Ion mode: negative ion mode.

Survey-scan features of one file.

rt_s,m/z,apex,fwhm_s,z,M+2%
282,359.147,1.1e2,3,1,-
286,717.268,8.7e1,7,-,-
286,207.010,7.9e1,4,-,-
288,533.162,8.8e1,4,-,-
289,753.220,2.3e2,6,1,-
289,389.123,9.1e1,8,-,-
289,591.167,7.0e1,2,1,-
293,768.039,7.9e1,7,1,-
293,510.189,1.4e2,5,1,-
293,309.099,9.1e1,3,-,-
294,732.053,2.4e3,5,1,19
294,703.103,5.8e2,5,1,-
294,438.984,4.7e2,5,1,-
294,701.120,2.9e2,6,-,-
294,225.060,2.1e2,3,-,-
294,392.973,1.0e2,9,-,-
294,1075.144,8.9e1,3,-,-
294,745.060,6.7e1,4,-,-
294,748.043,6.4e1,6,-,-
294,223.036,2.3e3,3,-,-
294,339.067,1.5e3,3,1,-
294,679.142,9.5e2,4,1,9
294,164.039,9.1e2,4,-,-
294,224.061,8.6e2,5,-,-
294,208.033,5.1e2,5,-,-
294,730.045,4.5e2,9,-,-
294,179.067,4.3e2,3,-,-
294,731.050,3.7e2,8,-,-
294,223.413,3.5e2,3,-,-
294,149.021,2.1e2,5,-,-
294,1073.144,1.6e2,4,-,-
294,165.050,1.5e2,5,-,-
294,223.510,1.5e2,3,-,-
294,743.064,1.2e2,4,-,-
294,737.061,1.2e2,3,-,-
294,717.078,1.2e2,8,-,-
294,728.062,1.1e2,5,1,-
294,163.038,1.1e2,4,-,-
294,1070.118,9.8e1,4,-,-
294,338.058,9.7e1,5,-,-
294,147.044,9.6e1,5,-,-
294,178.060,8.2e1,6,-,-
294,166.059,7.9e1,5,-,-
294,207.028,7.3e1,3,-,-
295,677.124,2.9e3,4,1,-
295,133.011,8.0e2,9,-,-
295,427.098,6.3e2,5,1,-
295,115.001,3.5e2,4,-,-
295,222.051,2.5e2,5,-,-
295,517.131,2.4e2,5,1,-
295,401.123,2.0e2,5,1,-
295,561.117,1.5e2,5,1,27
295,436.966,1.5e2,5,-,-
295,717.090,1.2e2,5,1,-
295,440.970,1.2e2,6,1,-
295,1071.126,1.1e2,5,1,-
295,711.135,1.1e2,5,1,-
295,338.064,9.9e1,7,-,-
295,178.063,9.6e1,5,-,-
295,209.041,9.2e1,4,-,-
295,695.138,9.0e1,5,1,-
295,665.137,8.8e1,4,1,-
295,239.055,7.6e1,4,-,-
295,445.110,1.6e2,7,1,-
295,768.027,9.2e1,3,-,-
295,665.126,8.3e1,5,1,-
296,483.987,1.9e2,5,-,-
296,455.999,1.0e2,7,-,-
297,577.150,1.5e2,3,1,20
298,701.109,1.3e2,5,-,-
298,465.930,1.2e2,9,-,-
299,463.934,1.4e2,10,-,-
299,533.170,1.3e2,4,-,-
299,517.134,1.0e2,5,-,-
299,525.993,7.0e1,5,-,-
300,445.116,7.9e1,4,-,-
304,357.131,1.9e2,4,1,-
304,519.180,1.0e2,4,-,-
304,753.220,8.9e1,12,1,-
305,119.047,7.5e1,4,1,-
306,207.029,1.3e2,4,1,-
308,469.204,9.3e1,4,1,-
309,257.127,6.5e1,4,-,-
315,979.340,7.3e1,6,-,-
317,462.081,2.0e3,4,-,-
317,478.081,7.9e2,5,1,-
317,463.090,4.4e2,4,-,-
317,464.085,4.0e2,4,-,-
318,561.007,6.7e1,4,-,-
318,480.081,1.5e2,5,1,-
321,821.315,7.3e1,5,1,-
322,837.317,8.2e1,4,-,-
325,757.228,8.3e1,6,-,-
326,591.153,5.0e3,5,-,-
326,691.083,2.7e2,5,1,-
326,367.102,9.4e1,5,-,-
326,500.151,8.7e1,4,-,-
326,592.167,1.8e3,5,1,-
326,736.086,2.9e2,6,1,13
326,690.080,1.9e2,5,-,-
